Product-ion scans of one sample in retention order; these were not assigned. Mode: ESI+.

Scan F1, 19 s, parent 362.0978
> 30 %: 203.0533	127.0401	145.0506. 5–30 %: 85.0304	185.0420	219.0178	97.0297	261.0283	191.0396	189.0089	279.0395	201.0076	177.0070	158.9979	163.0607	101.0252	155.0284	200.0442	69.0360	182.0343	161.0282	170.0334	99.0453. ≤ 5 %: 128.0423	109.0296	170.9964	115.0409	321.0518	291.0410	152.0254	243.0206	207.0167	237.0278	204.0616	134.0235	110.9777.

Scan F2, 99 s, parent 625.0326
> 30 %: 622.0294. 5–30 %: 623.0325	540.0063. ≤ 5 %: 558.0174	477.9893	475.9944	393.9702.

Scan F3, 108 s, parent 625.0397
> 30 %: 622.0293. 5–30 %: 623.0323	540.0065. ≤ 5 %: 477.9895	558.0170	475.9939.

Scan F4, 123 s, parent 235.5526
> 30 %: 163.0401	135.0450. 5–30 %: 231.0179	143.0044	145.0282	117.0331	161.0136	185.0123	126.9688	164.0429	89.0412	203.0255	179.0236	124.9894	189.0033	166.9997	107.0489	159.0358	169.0188	170.9944	187.0326.

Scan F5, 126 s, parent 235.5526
> 30 %: 163.0404	135.0446. 5–30 %: 145.0298	117.0339	231.0185	143.0018	161.0138	89.0400	124.9929	203.0225	164.0407	107.0502	187.0281	185.0099	207.0171. ≤ 5 %: 189.0116	169.0193	159.0331	170.9955	205.0378	179.0247	151.0057	141.0230.

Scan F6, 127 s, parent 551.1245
> 30 %: 163.0397. 5–30 %: 429.0696	164.0435	411.0602	273.0292	393.0526. ≤ 5 %: 405.0726	374.0776	231.0231	333.0307	377.0894	145.0288	387.0519	267.0423	203.0249.

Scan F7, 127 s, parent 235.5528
> 30 %: 163.0402	135.0444. 5–30 %: 145.0298	89.0395	117.0355	143.0020	231.0174	124.9936	213.0078	161.0143	179.0242	203.0197	164.0428	170.9974	185.0135. ≤ 5 %: 146.0325	152.9890	218.9937	136.0469	189.0077	95.0502	144.9937	169.9353.

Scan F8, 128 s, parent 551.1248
> 30 %: 163.0400. 5–30 %: 429.0695	411.0593	273.0293	164.0434	145.0289. ≤ 5 %: 135.0464	405.0680	374.0766	213.0058	430.0752	255.0199	249.0259	231.0163	393.0569	412.0632	423.0841	377.0815	493.9984.

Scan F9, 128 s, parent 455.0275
> 30 %: 163.0406. 5–30 %: 164.0441	252.9772	135.0441	234.9689	330.9850	145.0282. ≤ 5 %: 276.9789	269.9821	344.9948	302.9965.

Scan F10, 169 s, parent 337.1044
> 30 %: 147.0446. 5–30 %: 119.0499	148.0480. ≤ 5 %: 91.0555.

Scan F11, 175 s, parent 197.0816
> 30 %: 105.0361. 5–30 %: 95.0505	77.0412	79.0571	106.0392. ≤ 5 %: 123.0430.

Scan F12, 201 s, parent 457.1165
> 30 %: 337.0805	355.0804	273.0984	277.1778	349.0719	203.0548	457.1139	174.9692.

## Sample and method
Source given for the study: food metagenome
MS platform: maXis
Preparation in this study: Foods extracted in ethanol; C18 reversed-phase UHPLC on a Bruker maXis Impact, positive polarity LC-MS/MS.
Dose: 25x dilution
Extract: ethanol
Method: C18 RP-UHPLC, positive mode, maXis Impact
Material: food
Dataset: FOOD Project - Plate 1
Tags: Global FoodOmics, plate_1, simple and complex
